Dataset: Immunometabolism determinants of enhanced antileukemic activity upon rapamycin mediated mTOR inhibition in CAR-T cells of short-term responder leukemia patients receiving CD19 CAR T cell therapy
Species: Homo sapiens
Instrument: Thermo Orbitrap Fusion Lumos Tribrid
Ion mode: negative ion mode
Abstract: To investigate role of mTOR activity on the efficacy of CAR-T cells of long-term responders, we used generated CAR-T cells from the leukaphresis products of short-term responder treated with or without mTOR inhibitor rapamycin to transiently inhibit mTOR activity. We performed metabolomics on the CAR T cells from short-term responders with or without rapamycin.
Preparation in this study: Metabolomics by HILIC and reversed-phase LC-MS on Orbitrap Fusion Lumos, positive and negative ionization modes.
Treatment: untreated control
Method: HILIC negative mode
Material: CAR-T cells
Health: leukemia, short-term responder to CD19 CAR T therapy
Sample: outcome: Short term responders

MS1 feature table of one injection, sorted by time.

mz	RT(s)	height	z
171.832	547	7.7e4	-
252.045	547	5.1e4	-
265.947	548	1.7e5	1
250.048	548	8.3e4	-
174.840	548	8.1e4	-
256.059	548	4.4e4	-
87.020	550	7.4e4	-
215.877	550	4.3e4	-
136.898	550	5.0e4	-
108.902	551	1.7e5	-
167.837	551	1.3e5	-
213.880	551	1.1e5	-
96.922	551	1.0e5	-
134.901	551	6.2e4	-
360.239	551	4.5e4	-
169.834	551	1.5e5	-
283.030	551	4.3e4	-
131.035	552	4.2e5	1
100.934	552	2.9e5	-
115.921	552	1.3e5	-
144.923	552	1.2e5	-
161.046	552	6.4e4	-
132.923	552	5.8e4	-
87.045	552	5.7e4	-
223.798	552	5.0e4	-
242.052	553	1.6e5	-
143.035	553	7.5e4	-
101.024	553	2.0e5	-
98.907	553	1.4e5	-
271.963	553	1.2e5	-
293.049	553	8.1e4	-
100.905	553	4.2e4	-
179.056	554	1.4e5	-
254.080	554	1.3e5	-
114.020	554	6.6e4	-
71.014	554	6.3e4	-
113.024	554	1.3e5	-
281.099	554	5.1e4	-
88.040	554	4.5e4	-
102.010	555	2.2e5	-
93.009	555	1.9e5	-
127.001	555	8.8e4	-
171.889	555	6.8e4	-
318.029	555	5.2e4	-
171.947	556	3.4e5	-
269.088	556	2.3e5	1
216.854	556	5.4e4	-
94.925	556	4.8e5	-
104.010	556	3.1e5	1
299.820	556	8.1e4	-
189.041	557	5.0e4	-
297.823	558	9.3e4	-
243.968	559	4.8e5	1
137.036	559	4.2e4	-
257.984	559	2.2e5	1
89.028	560	1.2e5	-
168.997	560	1.0e5	-
127.076	560	2.0e5	-
173.082	561	1.9e5	1
127.897	561	7.0e4	-
131.071	562	5.9e4	-
146.983	563	6.6e4	-
94.925	563	5.4e5	-
221.060	563	1.7e5	-
114.936	563	1.3e5	-
262.990	563	1.2e5	-
287.912	563	1.1e5	-
148.991	563	1.1e5	-
116.010	563	9.6e4	-
211.931	563	6.9e4	-
227.059	563	5.9e4	-
150.887	563	5.4e4	-
187.008	563	4.5e4	-
171.028	564	6.7e4	-
170.082	564	6.1e4	-
123.902	564	4.9e5	-
250.982	564	3.0e5	-
274.087	564	1.5e5	1
116.934	564	6.5e4	-
328.959	564	5.7e4	-
125.900	565	2.6e5	-
252.978	565	1.4e5	-
364.889	565	1.1e5	-
233.924	565	8.4e4	-
197.808	566	2.1e5	-
195.811	566	1.7e5	-
257.819	566	1.4e5	-
255.822	566	1.1e5	-
199.805	566	1.0e5	-
243.010	567	7.5e4	-
219.044	567	5.8e4	-
288.909	567	3.6e5	-
272.883	567	2.3e5	-
121.030	567	2.1e5	-
249.055	567	2.0e5	1
209.934	567	1.8e5	-
292.891	567	1.2e5	-
174.954	567	1.1e5	-
234.921	567	1.1e5	-
212.928	567	1.0e5	-
313.931	567	1.0e5	-
268.901	567	7.8e4	-
278.001	567	7.0e4	-
310.902	567	6.8e4	-
311.169	567	5.5e4	-
89.021	567	5.2e4	-
289.908	567	5.0e4	-
290.905	567	5.0e4	-
237.950	567	4.8e4	-
256.961	568	8.0e4	-
116.010	568	1.2e5	-
113.989	568	7.5e4	-
130.957	569	7.1e4	-
175.001	570	7.5e4	-
366.886	570	5.2e4	-
174.887	570	4.9e4	-
273.883	570	4.4e4	-
173.004	571	2.0e5	-
168.914	571	6.4e4	-
189.861	571	4.8e4	-
134.047	571	6.0e4	-
132.953	571	4.5e4	-
116.010	572	1.3e5	-
119.017	572	4.6e5	-
115.004	573	2.8e5	-
192.959	573	1.0e5	-
89.027	573	9.0e4	-
236.971	573	5.1e4	-
255.822	573	7.3e4	-
173.886	573	4.2e4	-
154.928	575	4.6e4	-
155.866	575	1.8e5	-
161.914	575	9.4e4	-
153.869	576	2.8e5	-
165.066	576	1.4e5	-
199.805	576	8.0e4	-
228.028	576	7.7e4	-
132.900	576	2.1e5	-
197.808	576	2.0e5	-
195.811	576	1.5e5	-
88.040	576	9.4e4	-
257.819	576	7.3e4	-
316.890	576	5.7e4	-
152.884	576	5.6e4	-
131.992	576	4.5e4	-
293.176	577	4.0e5	-
130.051	577	3.6e5	-
245.984	577	1.1e5	-
239.008	577	9.8e4	-
236.105	577	9.5e4	-
276.972	577	6.6e4	-
213.028	577	5.6e4	-
167.082	577	5.5e4	-
124.984	577	4.4e4	-
135.895	578	4.1e5	1
260.071	578	4.0e5	-
394.055	578	3.6e5	1
290.969	578	3.0e5	-
261.063	578	1.7e5	1
155.010	578	1.6e5	-
195.045	578	1.5e5	-
111.020	578	1.5e5	-
115.921	578	1.2e5	-
274.975	578	1.1e5	-
334.034	578	1.1e5	-
303.110	578	1.1e5	-
275.036	578	9.2e4	-
248.082	578	9.0e4	-
164.836	578	8.8e4	-
292.946	578	8.2e4	-
294.944	578	6.7e4	-
312.909	578	6.5e4	-
247.998	578	6.3e4	-
224.043	578	5.7e4	-
72.009	578	5.5e4	-
298.942	578	5.3e4	-
129.994	578	5.2e4	-
111.009	578	4.7e4	-
192.911	578	4.3e4	-
307.086	578	4.2e4	-
221.155	578	7.4e4	-
325.184	578	6.2e4	-
301.017	578	5.0e4	-
223.034	579	4.8e5	1
353.139	579	3.9e5	1
299.020	579	1.4e5	-
429.125	579	9.9e4	-
309.171	579	6.6e4	-
398.124	579	5.1e4	-
423.054	579	4.7e4	-
231.087	579	4.4e4	-
117.929	579	3.4e5	1
100.934	579	2.6e5	-
286.000	579	2.2e5	-
166.072	579	1.1e5	-
341.966	579	9.4e4	-
173.046	579	7.7e4	-
339.040	579	7.3e4	-
369.113	579	6.9e4	-
300.939	579	5.5e4	-
215.092	579	4.5e4	-
191.020	580	3.5e5	-
121.944	580	1.2e5	-
289.999	580	7.6e4	-
132.924	580	5.8e4	-
323.064	580	2.2e5	-
294.179	580	8.1e4	-
129.019	580	6.7e4	-
285.099	580	6.7e4	-
145.051	580	6.4e4	-
98.907	580	4.5e4	-
96.976	581	2.6e5	-
115.040	581	2.0e5	-
195.906	581	1.2e5	-
263.052	581	1.2e5	-
165.020	581	1.2e5	-
250.053	581	7.4e4	-
357.062	581	5.4e4	-
114.934	582	1.6e5	-
329.081	582	5.3e4	-
300.067	582	8.9e4	-
98.025	583	2.2e5	-
114.921	583	1.0e5	-
159.066	583	7.0e4	-
201.906	583	5.0e4	-
235.954	584	2.8e5	-
325.089	584	2.1e5	-
196.902	584	9.0e4	-
248.973	584	6.6e4	-
119.947	584	3.1e5	-
298.070	584	2.4e5	1
116.010	584	1.6e5	-
155.010	584	1.2e5	-
111.020	584	1.2e5	-
144.924	584	6.7e4	-
212.090	584	5.3e4	-
177.903	584	4.7e4	-
218.103	585	2.2e5	1
213.880	585	1.0e5	-
155.002	586	4.5e5	-
172.831	586	1.9e5	1
118.927	586	9.2e4	-
100.004	586	5.4e4	-
215.877	586	4.4e4	-
299.006	586	5.0e4	-
325.024	587	1.5e5	-
327.021	587	6.1e4	-
170.833	587	3.2e5	-
168.836	587	2.2e5	-
116.010	587	1.7e5	-
234.976	587	1.4e5	-
94.981	587	1.4e5	-
352.043	587	8.4e4	-
201.026	587	7.6e4	-
130.051	587	5.6e4	-
349.069	587	5.5e4	-
254.961	587	4.8e4	-
98.972	588	5.1e5	-
116.972	588	1.8e5	-
118.970	588	6.1e4	-
158.993	588	4.9e4	-
108.902	588	2.5e5	-
236.953	588	2.0e5	-
110.899	588	1.7e5	-
154.947	588	1.1e5	-
135.921	588	1.1e5	-
174.954	588	8.7e4	-
239.008	588	6.8e4	-
256.961	588	6.7e4	-
340.998	588	6.2e4	-
173.957	588	5.9e4	-
132.946	589	3.3e5	-
196.994	589	2.7e5	-
112.923	589	2.5e5	-
263.052	589	2.1e5	1
162.940	589	1.4e5	-
143.991	589	6.6e4	-
232.979	589	5.0e4	-
198.990	589	4.8e4	-
270.935	589	4.7e4	-
87.020	589	1.9e5	-
159.965	589	1.7e5	-
328.901	589	1.4e5	-
134.944	589	1.0e5	-
281.108	589	6.9e4	-
262.093	589	6.7e4	-
221.031	590	2.1e5	-
244.083	590	8.8e4	-
273.979	590	6.1e4	-
524.855	590	5.6e4	-
147.068	590	6.6e4	-
263.097	591	4.2e5	1
144.973	591	3.1e5	-
233.087	591	6.6e4	-
147.947	591	5.2e4	-
130.931	592	1.2e5	-
132.929	592	5.9e4	-
187.001	592	8.5e4	-
146.926	592	6.7e4	-
324.914	592	4.3e4	-
730.838	593	4.4e4	-
73.029	593	4.3e5	-
632.861	593	1.5e5	1
356.941	593	1.4e5	-
454.919	593	1.4e5	-
128.960	593	1.3e5	-
171.007	593	8.4e4	-
552.897	593	6.9e4	-
139.976	593	6.7e4	-
159.126	593	5.4e4	-
154.899	593	5.3e4	-
172.986	593	4.2e4	-
436.907	594	5.1e5	1
240.952	594	3.0e5	1
744.854	594	1.9e5	1
394.252	594	1.1e5	-
112.923	595	2.4e5	-
534.884	595	2.0e5	1
228.064	595	1.6e5	-
210.963	595	8.1e4	-
97.977	595	5.3e4	-
650.875	595	5.1e4	-
156.721	595	4.7e4	-
121.030	596	1.5e5	-
280.966	596	6.4e4	-
130.087	596	5.1e5	1
115.040	597	1.6e5	-
87.020	597	8.9e4	-
221.060	598	6.4e4	-
119.017	599	4.6e5	-
101.024	599	3.1e5	1
221.031	599	3.0e5	-
121.030	599	1.4e5	-
426.877	599	1.1e5	1
223.028	599	9.4e4	-
330.899	599	7.4e4	-
273.979	599	5.4e4	-
532.925	599	4.6e4	-
112.923	599	2.3e5	-
87.020	600	3.2e5	-
159.965	600	2.0e5	-
114.921	600	8.5e4	-
114.020	600	5.6e4	-
434.948	600	1.1e5	-
123.902	601	2.1e5	-
336.971	601	1.5e5	1
271.104	601	4.9e4	-
155.002	601	3.3e5	-
162.940	601	1.8e5	-
295.065	601	4.9e4	-
125.900	602	8.6e4	-
114.936	602	7.1e4	-
101.024	602	2.1e5	-
160.062	603	6.3e4	-
198.990	603	5.3e4	-
116.035	604	1.2e5	-
238.994	604	7.6e4	-
115.040	606	2.0e5	-
196.994	606	3.6e5	-
159.939	606	5.2e4	-
135.921	607	8.8e4	-
252.978	607	8.4e4	-
157.087	607	7.6e4	-
314.980	607	5.3e4	-
144.923	607	4.5e4	-
236.953	607	2.8e5	-
235.076	607	6.9e4	-
270.935	607	6.5e4	-
250.982	608	1.9e5	-
129.056	608	1.6e5	-
177.034	608	1.2e5	-
100.934	608	9.6e4	-
113.989	608	7.1e4	-
115.921	608	4.6e4	-
116.010	609	6.4e4	-
158.939	610	4.1e5	-
248.973	610	6.4e4	-
212.965	610	4.3e4	-
146.966	610	5.2e5	-
194.906	610	3.4e5	-
174.954	610	1.7e5	-
278.000	610	1.1e5	-
234.921	610	7.0e4	-
198.897	610	4.3e4	-
256.961	611	1.3e5	-
244.067	611	1.1e5	-
272.883	611	8.3e4	-
148.044	611	6.8e4	-
196.902	611	6.3e4	-
210.931	612	3.4e5	-
115.040	612	2.0e5	-
260.071	612	1.5e5	1
134.895	612	7.6e4	-
209.934	612	6.7e4	-
218.060	612	6.7e4	-
119.017	612	4.2e5	-
286.912	612	2.5e5	-
288.909	612	1.2e5	-
236.971	612	6.5e4	-
352.022	612	6.1e4	-
